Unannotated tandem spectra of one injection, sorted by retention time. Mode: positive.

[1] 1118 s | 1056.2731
356.074 25
355.069 23
342.017 39
341.018 62
307.259 18
282.048 33
281.049 78
267.999 24
266.999 51
223.061 31
207.029 24
147.065 52
74.047 22
73.046 100

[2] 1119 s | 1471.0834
1471.081 91
1326.926 18
1116.692 11
1031.715 11
939.425 16
910.535 9
862.577 100
763.500 28
762.508 11
748.470 25
618.391 63
565.369 30
532.328 81
462.286 15

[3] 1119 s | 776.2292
737.800 19
503.103 16
445.119 90
430.090 47
429.087 29
373.098 32
372.101 72
371.100 100
357.064 23
356.069 15
341.016 47
297.083 25
281.047 27
223.065 25

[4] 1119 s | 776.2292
357.068 21
356.070 14
355.069 100
342.017 27
341.016 50
326.964 17
283.041 33
281.048 49
268.975 14
266.998 52
225.061 14
223.063 26
210.025 15
73.047 87

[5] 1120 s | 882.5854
882.585 100
867.677 6
867.616 5
866.584 10
865.624 13
849.643 32
752.533 7
565.221 10
486.292 11
450.333 36
443.312 18
310.283 10
277.211 4
162.124 11

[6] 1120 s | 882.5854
882.579 67
730.920 96
622.367 38
538.313 49
486.292 51
457.286 43
450.333 54
278.158 47
242.112 53
231.136 47
200.107 54
184.068 47
173.096 100
97.102 47

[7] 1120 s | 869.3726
869.372 100
792.312 28
791.347 6
751.290 45
673.243 20
621.356 9
558.449 12
459.200 15
395.231 42
341.130 30
253.079 30
184.068 33
160.120 27
117.070 10

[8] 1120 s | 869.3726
751.286 31
674.245 22
633.218 53
572.605 13
480.148 19
476.196 13
453.044 31
401.981 18
341.132 18
263.084 42
221.080 22
120.089 35
119.085 100
91.052 52

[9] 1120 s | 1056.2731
445.119 19
431.091 13
429.087 75
416.036 13
371.100 40
356.070 30
355.069 100
342.013 28
341.016 48
297.083 17
281.050 60
268.001 19
223.063 43
73.046 21

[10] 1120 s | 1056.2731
356.070 26
355.070 23
341.017 78
327.966 13
281.049 55
268.994 11
266.997 88
223.079 13
208.033 8
207.034 22
147.063 42
146.058 10
113.059 12
73.046 100

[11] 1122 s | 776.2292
371.095 24
356.072 24
355.069 100
343.015 21
342.014 32
341.016 52
283.046 20
282.049 18
281.051 39
266.998 62
224.061 18
223.062 37
221.080 29
73.047 100

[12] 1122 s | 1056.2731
357.067 22
355.069 38
343.013 20
342.014 33
341.018 29
326.969 27
281.050 74
268.999 13
266.998 93
223.062 15
207.031 31
75.042 24
73.047 100
57.033 23

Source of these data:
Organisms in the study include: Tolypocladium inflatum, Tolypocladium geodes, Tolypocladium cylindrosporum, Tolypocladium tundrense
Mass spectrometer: 6545 Q-TOF LC/MS
Preparation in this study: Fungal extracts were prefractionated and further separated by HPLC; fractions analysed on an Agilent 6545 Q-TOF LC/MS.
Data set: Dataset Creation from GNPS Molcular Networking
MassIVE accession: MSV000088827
